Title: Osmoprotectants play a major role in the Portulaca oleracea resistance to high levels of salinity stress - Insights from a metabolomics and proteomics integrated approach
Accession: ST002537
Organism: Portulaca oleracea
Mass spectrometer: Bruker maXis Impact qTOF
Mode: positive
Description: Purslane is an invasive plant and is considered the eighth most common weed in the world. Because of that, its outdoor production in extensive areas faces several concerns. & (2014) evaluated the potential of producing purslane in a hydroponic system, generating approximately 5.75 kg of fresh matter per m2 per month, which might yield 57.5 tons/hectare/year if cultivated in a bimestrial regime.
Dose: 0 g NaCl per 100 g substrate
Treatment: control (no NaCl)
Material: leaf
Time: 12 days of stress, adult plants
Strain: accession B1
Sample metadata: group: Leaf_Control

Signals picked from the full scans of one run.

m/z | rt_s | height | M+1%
797.578 | 70 | 8.3e2 | -
332.280 | 70 | 1.3e3 | -
344.227 | 70 | 1.2e3 | -
376.305 | 70 | 1.2e3 | -
337.235 | 70 | 1.1e3 | -
300.897 | 70 | 9.3e2 | -
468.389 | 71 | 1.4e3 | -
349.181 | 71 | 1.4e3 | -
371.163 | 71 | 1.3e3 | -
341.268 | 71 | 1.1e3 | -
867.619 | 71 | 8.9e2 | -
299.161 | 71 | 7.8e2 | -
343.295 | 71 | 1.5e3 | -
424.363 | 71 | 1.3e3 | -
315.252 | 71 | 9.1e2 | -
619.434 | 72 | 1.1e3 | -
780.556 | 72 | 8.6e2 | -
1369.433 | 72 | 1.2e3 | -
926.162 | 72 | 1.2e3 | -
371.228 | 72 | 8.8e2 | -
700.842 | 72 | 8.0e2 | -
363.197 | 73 | 1.2e3 | -
556.441 | 73 | 9.5e2 | -
452.394 | 73 | 8.6e2 | -
385.178 | 73 | 8.1e2 | -
532.346 | 73 | 1.6e3 | -
740.458 | 73 | 1.5e3 | -
512.416 | 73 | 1.0e3 | -
325.237 | 73 | 9.9e2 | -
618.428 | 73 | 9.8e2 | -
345.138 | 73 | 8.7e2 | -
1022.815 | 73 | 8.3e2 | 96
743.475 | 74 | 1.6e3 | -
1018.562 | 74 | 1.1e3 | -
308.194 | 74 | 1.0e3 | -
793.416 | 74 | 9.6e2 | -
839.100 | 74 | 8.8e2 | -
307.298 | 74 | 7.9e2 | -
402.358 | 74 | 7.8e2 | -
761.388 | 74 | 1.5e3 | -
1018.813 | 74 | 9.8e2 | -
925.660 | 74 | 9.4e2 | -
765.434 | 74 | 8.4e2 | -
674.461 | 75 | 1.3e3 | -
309.241 | 75 | 1.2e3 | -
954.686 | 75 | 8.5e2 | -
295.225 | 75 | 1.1e3 | -
299.873 | 75 | 8.1e2 | -
695.391 | 76 | 1.4e3 | -
377.327 | 76 | 8.6e2 | -
539.319 | 76 | 8.0e2 | -
749.437 | 77 | 1.0e3 | -
297.203 | 77 | 8.0e2 | -
424.896 | 77 | 1.1e3 | -
431.244 | 78 | 1.0e3 | -
664.466 | 78 | 8.6e2 | -
339.345 | 78 | 1.2e3 | -
331.922 | 78 | 9.6e2 | -
337.201 | 78 | 9.4e2 | -
681.494 | 78 | 8.2e2 | -
300.897 | 79 | 8.4e2 | -
520.338 | 79 | 1.3e3 | -
766.531 | 79 | 9.4e2 | -
758.885 | 80 | 1.0e3 | -
496.420 | 80 | 9.4e2 | -
488.358 | 80 | 9.2e2 | -
717.417 | 81 | 1.2e3 | -
712.460 | 81 | 1.1e3 | -
340.259 | 81 | 9.2e2 | -
797.578 | 81 | 8.0e2 | -
838.597 | 81 | 7.6e2 | 139
634.451 | 81 | 1.6e3 | -
722.509 | 81 | 1.3e3 | -
315.156 | 81 | 1.1e3 | -
433.330 | 81 | 9.7e2 | -
983.699 | 81 | 9.4e2 | -
299.258 | 82 | 1.5e3 | -
604.835 | 82 | 1.1e3 | -
371.103 | 82 | 8.3e2 | -
624.410 | 82 | 8.0e2 | -
510.850 | 82 | 7.7e2 | -
566.409 | 82 | 1.1e3 | -
926.162 | 82 | 9.9e2 | -
293.283 | 82 | 8.8e2 | -
565.405 | 83 | 1.5e3 | -
489.805 | 83 | 1.0e3 | -
986.605 | 83 | 9.6e2 | -
546.399 | 83 | 1.6e3 | -
731.434 | 83 | 1.6e3 | -
339.252 | 83 | 1.0e3 | -
726.479 | 84 | 8.7e2 | -
991.555 | 84 | 8.7e2 | -
336.929 | 84 | 7.7e2 | -
623.407 | 84 | 1.3e3 | -
780.556 | 84 | 9.6e2 | -
339.345 | 85 | 1.0e3 | -
406.329 | 85 | 9.6e2 | -
359.316 | 85 | 9.2e2 | -
502.373 | 85 | 1.4e3 | -
461.362 | 85 | 1.1e3 | -
325.235 | 85 | 1.0e3 | -
375.269 | 85 | 1.0e3 | -
650.439 | 85 | 9.8e2 | -
330.176 | 85 | 8.1e2 | -
393.286 | 86 | 1.5e3 | -
599.410 | 86 | 1.1e3 | -
458.347 | 86 | 8.9e2 | -
585.423 | 86 | 1.3e3 | -
496.340 | 86 | 1.0e3 | -
299.873 | 86 | 1.0e3 | -
381.224 | 87 | 9.6e2 | -
925.664 | 87 | 7.8e2 | -
661.814 | 88 | 9.6e2 | -
663.453 | 89 | 8.2e2 | -
790.519 | 89 | 8.2e2 | -
378.901 | 89 | 8.0e2 | -
393.295 | 90 | 1.1e3 | -
440.871 | 90 | 9.2e2 | -
337.308 | 90 | 1.2e3 | -
473.830 | 90 | 1.0e3 | -
614.484 | 90 | 9.5e2 | -
354.284 | 90 | 8.4e2 | -
526.431 | 91 | 1.5e3 | -
297.878 | 91 | 1.4e3 | -
482.405 | 91 | 1.3e3 | -
826.563 | 91 | 1.2e3 | -
570.456 | 91 | 1.2e3 | -
424.363 | 91 | 8.8e2 | -
512.415 | 91 | 8.6e2 | -
511.357 | 91 | 8.8e2 | -
436.278 | 91 | 8.6e2 | -
324.153 | 91 | 8.0e2 | -
751.538 | 91 | 7.6e2 | -
363.311 | 92 | 1.0e3 | -
431.241 | 93 | 1.4e3 | -
438.379 | 93 | 1.3e3 | -
723.019 | 93 | 9.0e2 | -
498.834 | 93 | 7.8e2 | -
319.284 | 93 | 1.0e3 | -
797.580 | 93 | 8.3e2 | -
356.909 | 94 | 1.5e3 | -
313.274 | 94 | 1.2e3 | -
808.557 | 94 | 1.1e3 | -
786.490 | 94 | 1.1e3 | -
322.917 | 94 | 7.7e2 | -
534.283 | 94 | 1.4e3 | -
331.923 | 94 | 1.0e3 | -
489.808 | 94 | 9.2e2 | -
331.284 | 94 | 9.0e2 | -
377.326 | 94 | 1.3e3 | -
518.368 | 94 | 1.1e3 | 54
773.518 | 94 | 8.1e2 | -
809.575 | 95 | 9.0e2 | -
828.539 | 95 | 8.4e2 | -
461.363 | 97 | 1.1e3 | -
954.684 | 97 | 9.0e2 | 72
379.282 | 98 | 1.5e3 | -
959.964 | 98 | 1.0e3 | -
320.235 | 98 | 9.6e2 | -
720.193 | 98 | 7.9e2 | -
427.387 | 98 | 7.8e2 | -
308.193 | 98 | 1.1e3 | -
585.420 | 98 | 9.2e2 | -
599.408 | 98 | 8.6e2 | -
1002.598 | 98 | 8.1e2 | -
631.438 | 99 | 9.2e2 | -
806.541 | 99 | 1.5e3 | 65
490.860 | 99 | 1.2e3 | -
831.517 | 99 | 9.3e2 | -
751.534 | 99 | 8.5e2 | -
408.308 | 100 | 9.9e2 | -
809.577 | 100 | 7.8e2 | -
306.893 | 100 | 1.0e3 | -
623.407 | 101 | 1.5e3 | -
856.525 | 101 | 1.4e3 | 44
640.386 | 101 | 1.2e3 | -
804.537 | 101 | 1.1e3 | -
663.455 | 101 | 9.8e2 | -
789.515 | 101 | 7.8e2 | -
936.645 | 102 | 8.6e2 | -
620.807 | 102 | 8.3e2 | -
431.242 | 102 | 7.8e2 | -
983.701 | 102 | 8.0e2 | -
424.364 | 102 | 7.8e2 | -
391.342 | 103 | 9.1e2 | -
322.210 | 103 | 8.9e2 | -
360.321 | 104 | 1.0e3 | -
815.527 | 104 | 9.0e2 | -
433.332 | 104 | 8.3e2 | -
324.153 | 105 | 9.2e2 | -
788.542 | 107 | 1.1e3 | -
738.507 | 108 | 1.1e3 | -
781.059 | 108 | 8.2e2 | -
468.389 | 108 | 1.0e3 | -
693.495 | 108 | 8.4e2 | -
722.515 | 109 | 9.3e2 | -
912.541 | 109 | 9.1e2 | -
814.557 | 110 | 1.2e3 | -
495.830 | 110 | 1.5e3 | -
813.514 | 110 | 1.0e3 | -
301.211 | 111 | 1.3e3 | -
1222.992 | 111 | 8.6e2 | -
437.186 | 111 | 7.7e2 | -
315.156 | 111 | 8.9e2 | -
808.557 | 111 | 8.0e2 | -
341.305 | 112 | 1.1e3 | -
438.379 | 112 | 1.0e3 | -
397.272 | 112 | 9.1e2 | -
471.796 | 112 | 9.1e2 | -
308.193 | 112 | 8.6e2 | -
846.503 | 114 | 9.6e2 | -
339.345 | 114 | 9.2e2 | -
925.663 | 114 | 8.3e2 | -
293.284 | 114 | 7.9e2 | -
838.600 | 114 | 1.2e3 | -
373.933 | 114 | 8.6e2 | -
942.553 | 115 | 1.0e3 | -
360.322 | 115 | 9.1e2 | -
845.502 | 115 | 1.6e3 | -
840.546 | 115 | 1.3e3 | 66
324.153 | 115 | 7.6e2 | -
861.476 | 116 | 1.4e3 | -
817.578 | 116 | 9.7e2 | -
492.841 | 116 | 9.0e2 | -
455.315 | 116 | 8.9e2 | -
868.120 | 116 | 8.6e2 | -
486.306 | 117 | 1.2e3 | -
300.897 | 117 | 1.1e3 | -
711.477 | 117 | 9.3e2 | -
816.580 | 117 | 8.7e2 | -
336.326 | 117 | 1.2e3 | -
509.849 | 118 | 1.1e3 | -
778.233 | 118 | 9.1e2 | -
959.961 | 118 | 7.7e2 | -
720.192 | 118 | 8.2e2 | -
725.562 | 119 | 9.3e2 | -
809.578 | 119 | 8.2e2 | -
983.704 | 119 | 9.1e2 | -
654.331 | 120 | 9.3e2 | -
325.310 | 120 | 1.3e3 | -
353.266 | 121 | 9.2e2 | -
408.310 | 121 | 9.1e2 | -
804.547 | 122 | 1.0e3 | -
803.543 | 122 | 9.8e2 | -
810.083 | 122 | 7.9e2 | -
743.486 | 123 | 1.5e3 | 68
955.183 | 123 | 1.3e3 | -
495.833 | 123 | 1.1e3 | -
310.311 | 123 | 1.1e3 | -
926.165 | 123 | 7.9e2 | -
571.471 | 123 | 1.3e3 | -
1127.480 | 123 | 1.0e3 | -
572.474 | 123 | 8.7e2 | -
341.305 | 123 | 8.1e2 | -
1043.526 | 124 | 1.4e3 | -
990.498 | 124 | 1.2e3 | 98
967.580 | 124 | 9.0e2 | -
1021.541 | 124 | 1.5e3 | -
860.555 | 124 | 1.4e3 | -
1101.501 | 124 | 1.1e3 | 49
1059.493 | 124 | 9.9e2 | -
614.486 | 124 | 9.2e2 | -
433.331 | 124 | 8.9e2 | -
468.390 | 124 | 8.5e2 | -
299.258 | 124 | 7.6e2 | -
775.535 | 125 | 1.6e3 | 48
613.483 | 125 | 1.3e3 | -
313.273 | 125 | 1.1e3 | -
1126.475 | 125 | 1.1e3 | -
479.374 | 125 | 1.0e3 | -
1058.491 | 125 | 9.0e2 | -
307.263 | 125 | 1.3e3 | -
664.464 | 125 | 1.2e3 | -
1044.534 | 125 | 1.2e3 | -
464.378 | 125 | 9.7e2 | -
1111.513 | 125 | 8.6e2 | -
663.454 | 126 | 1.2e3 | -
1163.531 | 126 | 1.1e3 | -
471.796 | 126 | 9.5e2 | -
1080.526 | 126 | 1.0e3 | -
855.499 | 126 | 9.8e2 | 56
409.381 | 127 | 8.6e2 | -
486.306 | 128 | 1.1e3 | -
549.408 | 129 | 9.9e2 | -
1211.815 | 130 | 1.2e3 | -
297.878 | 130 | 1.1e3 | -
468.391 | 130 | 1.0e3 | -
818.555 | 130 | 9.8e2 | -
662.150 | 130 | 9.5e2 | -
700.842 | 130 | 8.9e2 | -
695.465 | 130 | 8.2e2 | -
826.597 | 131 | 8.3e2 | -
1210.812 | 132 | 1.5e3 | -
312.326 | 132 | 1.0e3 | -
300.930 | 132 | 7.9e2 | -
745.501 | 132 | 1.6e3 | 51
742.538 | 132 | 1.3e3 | 70
573.488 | 132 | 1.3e3 | -
453.342 | 132 | 8.1e2 | -
430.804 | 133 | 8.6e2 | -
767.484 | 133 | 1.0e3 | -
363.311 | 133 | 9.0e2 | -
291.267 | 133 | 7.8e2 | -
353.268 | 133 | 7.7e2 | -
329.243 | 134 | 1.0e3 | -
306.894 | 134 | 9.9e2 | -
297.242 | 134 | 8.4e2 | -
310.913 | 134 | 1.5e3 | -
725.565 | 134 | 1.0e3 | -
586.429 | 134 | 8.1e2 | -
675.675 | 135 | 1.4e3 | 59
340.259 | 135 | 9.4e2 | -
906.715 | 135 | 8.7e2 | 86
1042.246 | 135 | 8.0e2 | -
457.261 | 135 | 1.5e3 | -
897.142 | 135 | 1.0e3 | -
604.836 | 135 | 9.2e2 | -
303.304 | 136 | 1.3e3 | -
959.963 | 136 | 7.7e2 | -
345.134 | 137 | 9.0e2 | -
720.190 | 137 | 8.8e2 | -
468.391 | 137 | 8.4e2 | -
430.914 | 137 | 8.3e2 | -
739.204 | 137 | 8.0e2 | -
297.878 | 137 | 9.1e2 | -
586.434 | 137 | 8.4e2 | -
460.366 | 138 | 1.0e3 | -
459.362 | 138 | 1.4e3 | -
571.441 | 138 | 1.1e3 | -
1222.993 | 138 | 8.6e2 | -
477.368 | 138 | 7.8e2 | -
345.257 | 139 | 1.1e3 | -
783.501 | 139 | 8.2e2 | -
600.454 | 139 | 8.1e2 | -
533.414 | 139 | 1.1e3 | -
781.060 | 139 | 9.9e2 | -
607.393 | 139 | 9.5e2 | -
1029.571 | 139 | 9.3e2 | -
809.578 | 139 | 8.8e2 | -
429.314 | 139 | 8.0e2 | -
977.560 | 140 | 1.6e3 | 64
331.923 | 140 | 1.3e3 | -
356.909 | 140 | 1.3e3 | -
424.896 | 140 | 1.1e3 | -
758.885 | 140 | 1.0e3 | -
567.421 | 140 | 7.8e2 | -
599.447 | 140 | 1.5e3 | -
362.926 | 140 | 1.2e3 | -
351.325 | 140 | 9.6e2 | -
549.407 | 140 | 9.3e2 | -
476.365 | 141 | 1.3e3 | -
857.514 | 141 | 9.4e2 | -
463.378 | 141 | 8.6e2 | -
591.418 | 141 | 1.7e3 | -
369.337 | 141 | 9.3e2 | -
835.533 | 142 | 1.4e3 | -
324.152 | 142 | 1.0e3 | -
442.302 | 143 | 9.9e2 | -
312.327 | 144 | 9.6e2 | -
353.266 | 144 | 9.1e2 | -
371.226 | 144 | 8.6e2 | -
432.281 | 145 | 9.4e2 | -
897.143 | 145 | 8.1e2 | -
862.570 | 145 | 1.1e3 | -
490.859 | 145 | 9.6e2 | -
868.509 | 145 | 8.3e2 | -
297.243 | 146 | 1.2e3 | -
420.320 | 146 | 1.1e3 | -
739.201 | 146 | 7.8e2 | -
751.534 | 146 | 8.1e2 | -
719.461 | 146 | 7.7e2 | -
1002.481 | 147 | 8.2e2 | -
489.807 | 148 | 1.7e3 | -
1344.914 | 148 | 1.0e3 | -
757.524 | 148 | 8.4e2 | -
918.470 | 149 | 1.4e3 | -
897.439 | 149 | 1.1e3 | -
623.033 | 149 | 1.0e3 | -
740.529 | 149 | 1.0e3 | -
616.493 | 149 | 8.4e2 | -
758.539 | 149 | 7.8e2 | -
964.421 | 149 | 1.3e3 | 63
797.917 | 149 | 1.3e3 | -
473.829 | 149 | 1.1e3 | -
482.405 | 149 | 8.2e2 | -
697.479 | 149 | 8.1e2 | -
599.501 | 149 | 7.9e2 | -
463.378 | 150 | 1.5e3 | 49
793.278 | 150 | 1.3e3 | -
798.075 | 150 | 8.9e2 | -
308.193 | 150 | 8.0e2 | -
744.553 | 150 | 1.6e3 | -
798.234 | 150 | 1.5e3 | 60
939.448 | 150 | 1.3e3 | 54
792.867 | 150 | 1.3e3 | -
927.475 | 150 | 1.2e3 | -
896.434 | 150 | 1.1e3 | -
820.592 | 150 | 1.1e3 | -
793.115 | 150 | 1.0e3 | -
793.221 | 150 | 1.0e3 | -
